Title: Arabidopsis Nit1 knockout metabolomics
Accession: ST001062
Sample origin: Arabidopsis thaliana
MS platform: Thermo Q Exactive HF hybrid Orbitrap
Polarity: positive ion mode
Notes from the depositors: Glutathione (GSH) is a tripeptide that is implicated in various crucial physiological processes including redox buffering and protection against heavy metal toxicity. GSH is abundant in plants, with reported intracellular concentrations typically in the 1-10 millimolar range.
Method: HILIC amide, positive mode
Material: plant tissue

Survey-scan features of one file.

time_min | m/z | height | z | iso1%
1.29 | 230.187 | 1.2e6 | - | -
1.30 | 259.148 | 1.3e6 | 1 | 19
1.30 | 115.089 | 9.5e5 | - | -
1.31 | 236.114 | 1.6e6 | - | -
1.31 | 172.097 | 1.3e6 | 1 | 5
1.32 | 142.086 | 1.7e6 | - | -
1.33 | 230.175 | 4.0e6 | - | -
1.33 | 212.165 | 2.7e6 | 1 | 12
1.33 | 143.118 | 1.3e6 | - | -
1.33 | 400.124 | 6.0e6 | 1 | 20
1.33 | 200.128 | 3.2e6 | - | -
1.34 | 381.166 | 3.0e6 | - | -
1.35 | 198.149 | 2.9e6 | - | -
1.35 | 216.160 | 2.8e6 | - | -
1.35 | 282.029 | 1.7e6 | - | -
1.35 | 264.030 | 1.4e6 | - | -
1.35 | 334.071 | 1.2e6 | - | -
1.36 | 221.121 | 5.7e6 | - | -
1.36 | 250.003 | 4.8e6 | - | -
1.36 | 270.009 | 3.4e6 | - | -
1.36 | 114.055 | 3.4e6 | - | -
1.36 | 102.055 | 3.2e6 | 1 | 13
1.36 | 203.110 | 2.4e6 | - | -
1.36 | 135.048 | 2.2e6 | - | -
1.36 | 204.106 | 1.9e6 | - | -
1.36 | 209.139 | 1.9e6 | - | -
1.36 | 130.065 | 1.3e6 | - | -
1.36 | 184.133 | 1.3e6 | - | -
1.36 | 125.071 | 1.3e6 | - | -
1.36 | 453.369 | 1.1e6 | - | -
1.36 | 207.077 | 9.5e5 | - | -
1.36 | 237.087 | 6.4e6 | 1 | 11
1.36 | 252.073 | 5.8e6 | - | -
1.36 | 180.069 | 5.0e6 | - | -
1.36 | 142.123 | 4.3e6 | - | -
1.36 | 279.120 | 3.4e6 | - | -
1.36 | 207.105 | 3.0e6 | - | -
1.36 | 158.093 | 2.7e6 | - | -
1.36 | 224.023 | 2.5e6 | - | -
1.36 | 130.086 | 2.0e6 | - | -
1.36 | 124.112 | 2.0e6 | - | -
1.36 | 130.159 | 2.0e6 | - | -
1.36 | 209.081 | 2.0e6 | - | -
1.36 | 98.060 | 1.9e6 | - | -
1.36 | 153.091 | 1.7e6 | - | -
1.36 | 219.077 | 1.5e6 | 1 | 12
1.36 | 189.095 | 1.5e6 | - | -
1.36 | 125.096 | 1.3e6 | - | -
1.36 | 152.107 | 1.3e6 | - | -
1.36 | 165.112 | 1.3e6 | - | -
1.36 | 182.081 | 1.1e6 | - | -
1.36 | 308.045 | 1.0e6 | - | -
1.36 | 114.037 | 9.7e5 | - | -
1.36 | 107.086 | 9.5e5 | - | -
1.37 | 156.102 | 4.8e6 | - | -
1.37 | 97.040 | 3.0e6 | - | -
1.37 | 335.161 | 2.9e6 | 1 | 21
1.37 | 212.023 | 2.8e6 | - | -
1.37 | 174.113 | 2.6e6 | 1 | 18
1.37 | 179.110 | 2.1e6 | - | -
1.37 | 252.018 | 1.9e6 | - | -
1.37 | 116.071 | 1.3e6 | - | -
1.37 | 128.107 | 1.2e6 | - | -
1.37 | 230.031 | 1.0e6 | - | -
1.37 | 139.075 | 9.8e5 | - | -
1.37 | 132.102 | 9.7e5 | - | -
1.37 | 266.034 | 7.7e6 | 1 | 8
1.37 | 130.050 | 4.7e6 | 1 | 6
1.37 | 251.088 | 4.3e6 | - | -
1.37 | 321.148 | 3.7e6 | - | -
1.37 | 191.085 | 2.7e6 | - | -
1.37 | 112.039 | 1.5e6 | - | -
1.37 | 195.992 | 1.2e6 | - | -
1.37 | 159.113 | 1.2e6 | - | -
1.37 | 137.060 | 1.1e6 | - | -
1.37 | 111.055 | 1.1e6 | - | -
1.37 | 109.101 | 1.0e6 | - | -
1.38 | 571.473 | 7.5e6 | 1 | 40
1.38 | 760.513 | 6.7e6 | 1 | 45
1.38 | 573.489 | 5.9e6 | 1 | 42
1.38 | 762.528 | 5.4e6 | 1 | 38
1.38 | 229.071 | 3.3e6 | 1 | 10
1.38 | 575.504 | 2.7e6 | 1 | 48
1.38 | 194.067 | 2.6e6 | - | -
1.38 | 192.077 | 2.5e6 | 1 | 11
1.38 | 593.187 | 2.2e6 | 1 | 32
1.38 | 579.535 | 2.2e6 | 1 | 38
1.38 | 764.543 | 2.0e6 | 1 | 41
1.38 | 264.108 | 1.9e6 | - | -
1.38 | 743.487 | 1.7e6 | 1 | 43
1.38 | 745.502 | 1.3e6 | 1 | 43
1.38 | 63.907 | 1.2e6 | - | -
1.38 | 176.074 | 1.1e6 | - | -
1.38 | 577.520 | 1.1e6 | 1 | 33
1.38 | 147.044 | 9.7e5 | - | -
1.38 | 768.575 | 9.6e5 | 1 | 41
1.39 | 188.092 | 2.3e6 | - | -
1.39 | 162.058 | 1.5e6 | - | -
1.40 | 84.045 | 7.1e6 | - | -
1.40 | 239.149 | 6.6e6 | 1 | 10
